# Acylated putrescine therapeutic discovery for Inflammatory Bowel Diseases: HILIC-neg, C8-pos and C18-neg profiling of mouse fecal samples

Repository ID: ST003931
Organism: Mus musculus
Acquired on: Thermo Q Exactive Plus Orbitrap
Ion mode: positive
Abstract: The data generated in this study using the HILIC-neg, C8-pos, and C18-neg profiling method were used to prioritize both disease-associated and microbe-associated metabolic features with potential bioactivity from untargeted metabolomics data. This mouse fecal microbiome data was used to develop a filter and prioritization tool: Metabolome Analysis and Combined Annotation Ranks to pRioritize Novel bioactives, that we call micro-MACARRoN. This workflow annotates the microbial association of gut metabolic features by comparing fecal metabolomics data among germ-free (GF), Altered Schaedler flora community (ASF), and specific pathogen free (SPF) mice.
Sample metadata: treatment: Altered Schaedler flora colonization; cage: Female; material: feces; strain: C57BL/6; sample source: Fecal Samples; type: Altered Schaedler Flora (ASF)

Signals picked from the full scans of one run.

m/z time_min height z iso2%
594.473 6.81 1.3e7 1 9
812.511 6.81 1.5e6 - -
615.402 6.81 1.3e6 1 11
433.331 6.84 2.8e6 1 5
551.425 6.90 2.1e6 1 9
601.444 7.01 5.7e6 1 9
596.489 7.01 1.8e6 - -
383.331 7.02 1.2e6 1 -
395.350 7.03 6.7e6 1 2
373.368 7.03 2.1e6 1 3
439.394 7.03 1.6e6 1 6
479.386 7.03 1.4e6 1 7
390.394 7.03 1.5e6 1 4
340.357 7.05 7.6e6 1 3
362.339 7.06 1.4e6 1 -
516.478 7.10 1.5e6 1 7
421.365 7.14 1.8e6 1 4
366.373 7.15 4.7e6 1 4
388.355 7.15 1.5e6 1 -
431.352 7.17 1.3e6 1 -
385.346 7.18 6.4e6 1 4
407.328 7.19 1.2e6 1 -
437.360 7.21 5.1e6 1 4
540.535 7.21 3.1e6 1 9
415.378 7.21 1.6e6 1 -
432.405 7.21 1.5e6 1 -
429.373 7.26 4.6e6 1 5
469.365 7.26 3.0e6 1 5
447.347 7.29 1.8e6 1 -
433.344 7.32 1.8e6 - -
411.362 7.33 7.5e6 1 5
604.457 7.37 1.2e6 3 -
685.465 7.40 1.3e6 1 -
663.483 7.41 1.2e6 1 11
237.075 7.43 1.2e6 - -
399.362 7.44 1.7e7 1 5
421.344 7.45 3.1e6 1 5
531.408 7.47 2.9e6 1 5
553.390 7.47 1.4e6 1 5
551.425 7.51 1.4e6 1 -
433.344 7.53 2.3e6 1 5
411.362 7.54 1.3e7 1 5
623.804 7.54 1.4e6 3 -
569.435 7.55 1.1e6 1 9
236.072 7.63 1.1e7 - -
640.588 7.64 2.8e6 1 11
756.560 7.67 2.9e6 1 11
734.578 7.68 3.3e6 1 12
643.485 7.69 1.7e6 3 -
568.567 7.70 6.5e6 1 8
368.389 7.70 1.4e6 1 -
416.365 7.70 1.8e6 - -
643.151 7.72 1.5e6 - -
413.378 7.72 5.1e7 1 5
825.748 7.72 1.3e6 1 26
435.360 7.73 8.7e6 1 5
444.420 7.73 1.5e6 1 6
465.392 7.83 3.6e6 1 5
662.499 7.83 1.5e6 3 -
460.436 7.84 1.7e6 1 5
443.410 7.84 1.3e6 - -
716.523 7.89 1.2e6 1 11
679.539 7.89 1.1e7 1 10
711.530 7.91 1.2e6 - -
431.387 7.91 5.0e6 1 5
445.368 7.92 1.7e6 1 6
430.380 7.92 1.0e7 - -
429.373 7.92 6.2e6 - -
576.499 7.92 2.6e6 - -
580.530 7.92 1.7e6 1 9
397.383 7.92 6.8e6 1 5
716.567 7.93 2.1e6 1 14
738.549 7.93 1.2e6 1 -
577.502 7.93 1.1e6 - -
682.514 7.94 1.2e6 - -
696.521 7.94 1.1e6 3 -
700.492 7.95 1.6e6 1 13
681.845 7.97 1.7e6 3 -
641.510 7.99 1.7e6 1 11
556.531 8.00 2.3e6 1 9
578.513 8.01 2.1e6 1 8
688.492 8.01 1.7e6 1 12
780.554 8.01 1.2e6 1 14
685.625 8.02 3.8e6 1 12
716.538 8.08 1.1e6 1 -
693.555 8.10 9.7e6 1 10
701.193 8.11 1.5e6 3 -
664.491 8.13 1.8e6 1 -
596.598 8.15 1.7e7 1 9
554.478 8.15 1.2e6 1 9
437.375 8.16 1.2e6 1 -
575.503 8.16 1.1e6 1 -
852.560 8.16 1.2e6 1 16
706.538 8.19 1.9e6 1 10
592.528 8.21 2.9e6 1 8
570.546 8.21 2.4e6 1 8
714.507 8.21 1.6e6 1 11
756.554 8.21 1.2e6 1 -
720.540 8.22 1.3e6 1 -
536.166 8.22 1.2e6 1 34
703.575 8.23 5.0e6 1 11
720.874 8.24 1.5e6 - -
702.507 8.26 3.1e6 1 10
550.629 8.27 4.5e6 1 9
804.552 8.32 1.1e6 1 -
782.570 8.33 1.5e7 1 14
739.887 8.34 1.2e6 3 -
732.554 8.35 2.8e6 - -
733.558 8.36 1.3e6 - -
560.502 8.37 3.1e6 1 -
538.520 8.37 2.1e6 1 7
740.547 8.38 4.4e6 1 13
678.507 8.39 1.7e6 1 -
473.399 8.44 2.5e7 1 6
490.426 8.45 8.9e7 1 6
504.441 8.45 1.3e7 1 8
495.381 8.45 5.5e6 1 6
511.355 8.45 1.4e6 1 -
531.452 8.45 3.3e6 - -
806.569 8.47 1.1e6 1 12
781.555 8.50 1.6e6 - -
532.439 8.50 1.2e6 1 -
758.570 8.50 3.3e7 1 12
716.523 8.51 1.1e7 1 10
780.551 8.51 3.6e6 - -
738.505 8.52 1.2e6 1 -
782.570 8.53 8.4e6 1 -
637.480 8.56 1.4e7 1 10
632.525 8.57 9.5e6 1 10
653.454 8.57 1.7e6 1 15
646.541 8.57 1.3e6 1 11
624.629 8.58 1.0e7 1 10
784.586 8.66 1.9e7 1 13
806.567 8.66 1.5e6 1 -
734.570 8.67 8.4e6 1 11
383.367 8.72 1.5e6 1 5
608.526 8.74 2.5e6 1 8
613.481 8.75 4.2e6 1 9
552.433 8.75 1.1e6 1 19
782.567 8.81 2.4e6 1 -
760.585 8.82 2.4e7 1 12
766.574 8.82 1.6e6 1 -
810.601 8.82 1.3e6 1 17
724.527 8.83 1.1e6 1 14
634.541 8.85 7.8e7 1 10
655.470 8.85 4.3e6 1 -
337.273 8.85 1.5e6 1 -
648.556 8.86 9.4e6 1 -
768.578 8.86 3.1e6 1 13
617.514 8.86 2.7e6 1 11
639.496 8.86 5.4e7 1 10
579.441 8.90 2.5e6 1 12
397.383 8.92 1.5e6 - -
601.423 8.92 1.3e6 1 10
610.185 8.93 3.3e6 1 37
360.324 8.94 2.5e6 - -
808.583 8.96 1.6e6 1 -
744.555 8.96 1.1e6 1 12
786.601 8.97 1.7e7 1 13
810.601 8.99 3.8e6 1 -
575.503 9.02 1.5e6 - -
632.473 9.02 1.1e6 - -
610.541 9.02 3.1e7 1 9
624.556 9.02 4.9e6 1 11
615.496 9.03 3.4e7 1 9
313.274 9.03 1.6e6 1 -
631.470 9.03 2.8e6 - -
615.439 9.09 2.9e6 1 10
593.457 9.10 5.6e6 1 10
553.459 9.11 2.2e6 1 8
702.543 9.11 2.0e6 1 12
562.520 9.11 2.6e6 1 9
548.504 9.12 1.3e7 1 8
812.617 9.12 3.1e6 1 15
840.654 9.12 2.4e6 1 15
763.569 9.12 1.8e6 1 14
762.601 9.12 1.2e6 1 15
818.672 9.12 2.3e6 1 17
601.519 9.14 1.6e6 1 12
650.572 9.15 4.4e6 1 12
636.556 9.15 4.2e7 1 10
641.512 9.15 3.1e7 1 10
657.485 9.15 2.5e6 1 13
551.503 9.16 2.3e6 1 7
663.454 9.16 6.2e7 1 11
680.480 9.17 2.9e7 1 11
694.496 9.17 1.2e7 1 12
685.435 9.17 6.4e6 1 13
721.507 9.17 4.6e6 1 14
844.687 9.18 1.8e6 1 16
586.541 9.19 3.5e6 1 11
591.496 9.20 3.5e6 1 8
866.669 9.20 1.5e6 1 17
693.564 9.23 1.2e6 1 -
788.617 9.25 3.9e6 1 13
617.512 9.32 1.4e7 1 10
626.572 9.32 1.8e6 1 -
633.486 9.32 1.5e6 1 10
612.557 9.32 1.2e7 1 9
854.670 9.33 1.6e6 1 15
832.688 9.33 1.4e6 1 16
643.527 9.44 1.7e7 1 -
652.587 9.44 1.9e6 1 10
638.572 9.44 1.3e7 1 11
645.534 9.45 1.7e6 - -
659.501 9.45 1.6e6 1 -
684.203 9.51 2.9e6 1 46
868.685 9.53 3.7e6 1 16
846.703 9.53 2.5e6 1 16
669.543 9.55 1.9e6 1 11
664.588 9.55 1.2e6 1 14
579.535 9.57 3.1e6 1 8
619.528 9.60 8.0e6 1 9
614.572 9.60 5.1e6 1 10
706.632 9.70 1.3e6 1 12
645.543 9.73 2.7e6 1 10
640.588 9.73 1.7e6 1 9
626.591 9.77 1.1e6 1 -
671.559 9.87 1.3e6 1 12
668.656 9.88 1.2e6 1 11
690.638 9.89 1.2e6 1 11
647.459 9.96 1.6e7 1 11
647.559 10.00 3.9e6 1 10
642.603 10.00 2.3e6 1 10
861.658 10.05 1.2e6 1 21
758.222 10.09 2.0e6 1 54
837.658 10.20 3.0e6 1 18
832.703 10.21 1.6e6 1 18
650.645 10.28 3.6e6 1 12
672.627 10.28 1.6e6 1 17
744.593 10.31 1.4e6 1 15
917.721 10.34 1.6e6 - -
893.721 10.44 1.7e6 1 21
888.766 10.46 1.2e6 1 19
562.535 10.46 4.4e6 1 11
545.509 10.46 1.2e6 1 12
819.627 10.47 3.9e6 1 19
814.671 10.47 3.7e6 1 19
934.748 10.52 4.8e6 1 18
832.241 10.65 1.2e6 1 -
948.763 10.70 4.4e6 1 18
912.766 10.74 1.2e6 1 -
817.611 10.77 2.3e6 1 16
812.656 10.77 2.1e6 1 19
841.610 11.00 1.2e6 - -
812.655 11.02 3.3e7 1 18
817.610 11.02 1.5e7 1 19
795.629 11.02 6.0e6 1 20
826.670 11.02 5.4e6 1 19
833.584 11.02 1.5e6 1 25
892.739 11.04 3.7e6 1 21
897.694 11.04 2.2e6 1 22
360.324 11.14 2.9e6 - -
868.739 11.18 1.3e6 1 19
873.694 11.18 1.1e6 1 22
899.710 11.26 1.6e7 1 21
915.683 11.26 2.6e6 1 26
894.755 11.26 3.6e7 1 21
908.770 11.26 3.5e6 1 23
870.755 11.40 2.2e7 1 20
875.710 11.40 1.1e7 1 19
884.770 11.40 2.2e6 1 22
891.684 11.40 1.6e6 1 26
766.650 11.41 1.9e6 1 20
771.605 11.42 1.2e6 1 16
896.770 11.48 1.7e8 1 21
901.725 11.48 2.8e7 - -
910.784 11.48 1.1e7 1 21
918.702 11.48 2.2e6 - -
902.728 11.49 1.7e7 1 7
288.290 11.49 3.9e6 - -
917.698 11.49 3.2e6 - -
846.754 11.53 3.1e6 1 17
682.649 11.55 1.6e6 1 14
851.710 11.55 1.4e6 1 -
796.739 11.59 1.4e6 1 15
886.785 11.61 8.1e6 1 21
226.180 11.61 2.3e6 - -
316.321 11.61 1.3e6 - -
872.770 11.61 1.2e8 1 20
877.725 11.61 2.5e7 1 19
893.698 11.61 2.9e6 1 25
880.715 11.61 4.1e6 1 24
903.740 11.69 2.3e7 1 20
898.785 11.70 1.3e8 1 21
912.800 11.70 8.1e6 1 23
919.714 11.70 2.5e6 1 29
848.770 11.74 2.4e7 1 19
862.785 11.74 2.1e6 1 21
853.725 11.75 7.4e6 1 17
886.786 11.76 1.3e6 1 -
924.801 11.77 1.3e6 1 28
671.573 11.79 1.3e6 1 15
666.618 11.80 2.5e6 1 12
369.351 11.80 1.5e6 1 6
879.741 11.82 1.8e7 1 20
874.786 11.83 6.4e7 1 19
888.801 11.83 5.5e6 1 19
895.715 11.83 2.2e6 1 24
697.589 11.89 3.7e6 1 14
692.634 11.89 7.4e6 1 14
395.367 11.89 2.9e6 - -
824.770 11.89 2.3e6 1 15
900.802 11.92 6.0e7 1 21
905.757 11.92 1.8e7 1 -
914.817 11.92 4.7e6 1 24
907.763 11.94 3.6e6 - -
409.383 11.94 2.4e6 1 6
706.650 11.94 2.6e6 1 -
921.731 11.94 2.2e6 1 25
711.605 11.94 1.1e6 1 -
850.786 11.98 7.0e6 1 20
855.741 11.98 2.4e6 1 19
680.634 11.98 7.3e6 1 12
383.367 11.98 4.4e6 1 5
685.589 11.98 3.5e6 1 14
926.817 12.00 4.0e6 1 24
931.772 12.01 1.8e6 1 22
881.757 12.06 9.7e6 1 18
890.817 12.06 2.1e6 1 21
897.731 12.06 1.3e6 1 27
876.802 12.06 2.2e7 1 19
423.398 12.14 1.4e6 1 6
720.665 12.14 1.6e6 1 20
908.776 12.16 4.5e6 1 -
902.817 12.16 2.0e7 1 21
916.832 12.17 1.7e6 1 23
694.650 12.18 1.9e7 1 14
397.383 12.18 1.2e7 1 5
699.605 12.18 9.7e6 1 14
907.772 12.18 7.3e6 - -
708.665 12.18 3.0e6 1 18
682.650 12.18 2.6e6 1 13
687.605 12.18 1.7e6 1 13
928.833 12.25 3.4e6 1 23
933.789 12.26 2.1e6 1 24
383.367 12.28 1.2e6 1 -
878.818 12.31 2.2e6 1 18
883.773 12.31 1.2e6 1 22
696.666 12.38 5.2e6 1 13
701.621 12.38 4.5e6 1 13
904.834 12.40 4.5e6 1 21
909.789 12.40 2.5e6 - -
910.792 12.42 1.5e6 - -
397.383 12.48 3.3e6 1 4
930.850 12.51 1.9e6 1 23
935.805 12.51 1.2e6 1 19
369.384 13.12 1.8e6 - -
296.220 13.26 1.4e6 - -
237.075 13.26 1.4e6 - -
360.324 13.46 3.2e6 1 -
282.905 13.58 1.5e6 - -
242.211 13.71 5.8e6 - -
